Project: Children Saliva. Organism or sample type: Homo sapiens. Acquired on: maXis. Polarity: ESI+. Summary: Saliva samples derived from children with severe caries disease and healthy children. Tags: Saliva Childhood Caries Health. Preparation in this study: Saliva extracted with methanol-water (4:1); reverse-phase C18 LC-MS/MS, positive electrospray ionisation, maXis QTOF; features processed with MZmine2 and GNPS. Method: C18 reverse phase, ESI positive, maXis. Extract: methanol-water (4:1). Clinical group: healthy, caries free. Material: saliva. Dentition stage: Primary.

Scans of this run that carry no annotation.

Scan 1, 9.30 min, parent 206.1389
strong (>30%): 206.1407
medium (5-30%): 127.0919 164.0827 165.0856 165.1117 170.1268

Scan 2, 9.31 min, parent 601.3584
strong (>30%): 178.9977 528.4800 601.3566
medium (5-30%): 140.1462 180.9767 194.9960 197.0088 229.0026 251.0839 289.1874 300.1126 323.1130 366.1888 429.0042 511.4951 531.5033 566.4674 599.4993

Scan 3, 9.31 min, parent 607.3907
strong (>30%): 327.0756 383.1373 495.2718 551.3190 607.3932
medium (5-30%): 102.9829 122.9889 124.0902 131.0025 219.0973 227.2005 282.2061 424.3762 439.2113 496.2744 541.1968 553.3303 572.5509

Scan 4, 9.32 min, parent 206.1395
strong (>30%): 102.0575 165.1200 206.1411
medium (5-30%): 147.0936 162.0985 166.0319 181.9812 189.1069

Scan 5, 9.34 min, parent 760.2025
strong (>30%): 223.0660 281.0500 299.0641 355.0690 371.1054 760.1993
medium (5-30%): 207.0242 225.0401 267.0004 268.9998 285.0093 300.0665 341.0156 356.0693 357.0674 372.1081 373.0928 429.0869

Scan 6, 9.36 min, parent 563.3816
strong (>30%): 120.9948 289.1810
medium (5-30%): 85.0995 97.0984 102.9823 111.1168 169.1933 170.1994 282.2816 290.1901 310.3139 327.3352 561.1068 561.4727
weak (<5%): 113.1345 251.2783 561.4370 563.3833

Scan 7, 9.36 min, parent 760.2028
strong (>30%): 223.0630 281.0535 299.0598 355.0686 371.1042 760.2025
medium (5-30%): 207.0250 225.0455 267.0049 282.0540 341.0175 342.0286 356.0787 372.1055 429.0889 445.1164 601.4871 757.5724

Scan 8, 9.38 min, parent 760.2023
strong (>30%): 223.0640 281.0518 355.0702 371.0998 372.1021 760.1984
medium (5-30%): 225.0419 266.9976 282.0524 285.0092 297.0855 299.0598 300.0577 356.0697 359.0285 373.0994 429.0835 447.1006

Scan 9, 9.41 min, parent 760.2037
strong (>30%): 223.0639 281.0522 299.0641 355.0688 371.1033 760.2034
medium (5-30%): 207.0309 224.0650 225.0414 266.9949 283.0543 285.0085 341.0162 356.0661 359.0306 372.0992 429.0887 445.1150

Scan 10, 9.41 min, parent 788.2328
strong (>30%): 355.0716 371.1081 788.2354
medium (5-30%): 323.0744 359.0378 445.1083 460.8926 470.8950 659.3290 709.6800 730.4762 742.1775 747.0316 784.6476 785.2010 785.7479 786.0482 786.2131

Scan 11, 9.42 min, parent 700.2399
strong (>30%): 267.0002 355.0717 371.0994 372.0999 445.1196
medium (5-30%): 223.0697 225.0430 281.0555 285.0104 297.0876 299.0569 300.0685 356.0770 357.0603 373.0966 446.1161 447.1229 645.3599

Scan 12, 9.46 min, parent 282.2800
strong (>30%): 282.2812
medium (5-30%): 111.0292 170.1527 177.0932 204.1452 237.1429 240.2674 242.0420 280.2629

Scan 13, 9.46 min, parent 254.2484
strong (>30%): 254.2501
medium (5-30%): 97.0990 128.9772 172.0946 198.1266 209.1070 214.1355 214.2405
weak (<5%): 151.1084

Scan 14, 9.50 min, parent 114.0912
strong (>30%): 114.0916
medium (5-30%): 113.0687 113.1058
weak (<5%): 114.5820

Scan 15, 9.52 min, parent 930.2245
strong (>30%): 930.2219
medium (5-30%): 241.0046 283.0502 285.0081 324.9851 355.0723 357.0714 371.0998 372.1027 373.0999 408.1927 429.0691 431.0922 445.1275 446.1167 447.1128 926.2698 926.7483

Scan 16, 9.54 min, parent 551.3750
strong (>30%): 551.3730
medium (5-30%): 124.0833 137.1342 207.0296 282.2758 285.2889 298.3502 306.1330 324.1733 461.9912 473.4505 486.4356 488.4776 492.0204 492.5187 513.4830 548.3903 549.4210

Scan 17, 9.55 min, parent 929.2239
strong (>30%): 926.7344 929.2264
medium (5-30%): 223.0684 225.9421 238.9649 258.9718 269.0009 281.0491 307.0883 339.0390 355.0694 356.0607 357.0669 371.1024 431.0793 445.1237 677.4820 926.2635

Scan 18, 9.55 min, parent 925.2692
strong (>30%): 922.0104 923.0084
medium (5-30%): 223.0671 250.9224 256.9746 281.0537 282.0457 285.0075 341.0155 355.0681 356.0699 359.0285 371.1060 372.1182 429.0623 445.1236 677.9748 789.9863

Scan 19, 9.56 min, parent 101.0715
strong (>30%): 101.0704
medium (5-30%): 101.0938
weak (<5%): 101.1321

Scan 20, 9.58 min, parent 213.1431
strong (>30%): 213.1447
medium (5-30%): 179.0915 195.1261
weak (<5%): 170.1948

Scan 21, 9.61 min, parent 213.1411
strong (>30%): 173.0822

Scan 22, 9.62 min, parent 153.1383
strong (>30%): 153.1369
medium (5-30%): 112.1113 135.9262

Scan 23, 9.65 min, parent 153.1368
strong (>30%): 153.1370
medium (5-30%): 112.0505

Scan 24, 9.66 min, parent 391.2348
strong (>30%): 177.0862 207.0965 283.1515
medium (5-30%): 149.0363 169.0456 175.9616 178.0829 180.8756 207.1588 251.2325 253.1399 269.2600 284.1464 301.1624 359.2064

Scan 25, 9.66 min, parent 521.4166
strong (>30%): 521.4155
medium (5-30%): 183.1337 253.2245 302.9303 309.1760 351.3553 353.2236 415.0339 449.3582 505.4984 519.4234 519.5172
weak (<5%): 255.7864 517.9030

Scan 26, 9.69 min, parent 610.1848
strong (>30%): 355.0714 610.1871
medium (5-30%): 101.0747 167.0517 239.0969 266.9955 267.9947 285.0078 299.0668 326.0747 356.0720 357.0706 373.0815 400.9806 415.0310 555.3550 593.1536 607.5104

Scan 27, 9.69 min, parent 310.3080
strong (>30%): 310.3106
medium (5-30%): 125.0830 198.1293 252.2348 255.9227 265.1127 268.2992 306.7223

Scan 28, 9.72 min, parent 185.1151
strong (>30%): 185.1175
medium (5-30%): 117.9795 143.9508

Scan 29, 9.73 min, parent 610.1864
strong (>30%): 166.0981 239.0976 241.1609 281.0470 293.1465 299.0590 300.0608 357.0668 610.1844
medium (5-30%): 221.0786 302.0791 355.0699 355.1283 356.0708 400.9734 561.3469 564.8648 607.4989

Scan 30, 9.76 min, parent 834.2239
strong (>30%): 223.0613 299.0682 355.0690 371.1023 834.2220
medium (5-30%): 224.0612 225.0400 266.9960 281.0570 285.0113 286.0092 341.0362 343.0198 356.0713 373.1005 445.1284 447.1174 619.4149

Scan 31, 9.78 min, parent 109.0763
strong (>30%): 98.5125 109.0766

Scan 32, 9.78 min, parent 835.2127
strong (>30%): 297.0793 299.0605 355.0656 371.1027 835.2220
medium (5-30%): 175.1366 207.0299 208.0322 281.0546 285.0540 341.0190 357.0733 358.0711 359.0205 363.0181 373.1118 606.4070 833.2700

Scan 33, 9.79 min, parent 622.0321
strong (>30%): 622.0265
medium (5-30%): 149.1360 287.9481 311.9429 333.9458 455.9860 539.9924 558.0371 619.4184 619.6436 620.4879
weak (<5%): 413.9631 415.9692 426.1381 538.0229

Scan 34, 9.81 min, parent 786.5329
strong (>30%): 124.0873 663.4514
medium (5-30%): 123.0913 125.0807 383.1400 439.2006 495.2672 496.2631 551.3214 607.3897 664.4576
weak (<5%): 83.0593 122.0944 327.0772 384.1416 440.2042 608.3976 665.4571

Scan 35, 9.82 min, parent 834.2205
strong (>30%): 223.0590 281.0486 299.0602 355.0745 356.0681 357.0697 371.0996 445.1288 447.1141 834.2175
medium (5-30%): 168.1447 172.0619 175.1246 282.0530 285.0011 341.0132 429.0881 551.3589

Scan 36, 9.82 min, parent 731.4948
strong (>30%): 686.4350 687.4383 731.4960
medium (5-30%): 251.0437 495.2686 552.3407 607.3859 663.4524 688.4445 689.4413
weak (<5%): 179.9985 283.2716 311.2987 327.0669 384.1247 496.2603 607.4258 608.3915

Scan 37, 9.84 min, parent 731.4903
strong (>30%): 686.4344 687.4391 731.4921
medium (5-30%): 383.1380 495.2624 551.3233 663.4540 688.4408 689.4413 728.4617
weak (<5%): 439.1923 552.3287 664.4598 667.3036 685.4575 705.3535 727.4545 728.4186

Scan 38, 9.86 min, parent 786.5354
strong (>30%): 124.0864 663.4511
medium (5-30%): 123.0902 125.0819 327.0765 383.1411 439.1981 495.2659 496.2732 551.3273 607.3917 664.4582 665.4670 786.5317
weak (<5%): 127.0867 440.2062 553.3255 608.4006

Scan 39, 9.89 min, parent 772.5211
strong (>30%): 109.0777 110.0717 111.0902 113.0688 663.4408 663.4879 769.6724 770.6781
medium (5-30%): 111.0542 111.0661 166.9797 180.0012 298.1053 299.0596 373.0848 551.3367 664.4622 772.5143

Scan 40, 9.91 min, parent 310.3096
strong (>30%): 310.3136
medium (5-30%): 199.0932 201.1653 221.0927 249.2645 267.1559 268.2953

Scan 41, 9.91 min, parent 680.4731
strong (>30%): 551.3259 663.4364 664.4603
medium (5-30%): 277.1330 280.2599 327.0006 383.1317 403.2117 439.2079 441.3515 495.2642 496.2639 607.3868 608.3900 625.4919 628.2050 636.0631 665.4721

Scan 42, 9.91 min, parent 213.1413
strong (>30%): 213.1413
medium (5-30%): 127.0366 145.0461 167.0427 170.0916 195.1303

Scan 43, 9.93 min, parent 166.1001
strong (>30%): 166.0985
medium (5-30%): 124.0839 125.0922 148.0875

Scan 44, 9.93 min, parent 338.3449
strong (>30%): 97.0993 158.0689 187.1233 195.1122 304.3177 336.3164
medium (5-30%): 276.2266

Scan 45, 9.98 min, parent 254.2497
strong (>30%): 99.9703 117.9815 168.9919 174.0331 205.0363 213.2424 221.8865 225.8672 230.9642 231.9117

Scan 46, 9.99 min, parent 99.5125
strong (>30%): 78.9975 88.0039 97.0085 98.0018
medium (5-30%): 74.9373 77.9955 84.9900 85.9407 87.0039 89.0034 90.0021 96.0098

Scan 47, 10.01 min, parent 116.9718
strong (>30%): 92.9494 116.9719
medium (5-30%): 96.0010 98.9714 104.9385 107.0183

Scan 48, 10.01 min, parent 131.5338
strong (>30%): 90.9018 99.0156 100.0177 111.0218 113.9649
medium (5-30%): 88.9529 89.0038 104.0050 108.9589 116.9697 117.9920 119.9694 120.9627 121.9618 122.0228 126.9223 126.9615 126.9752
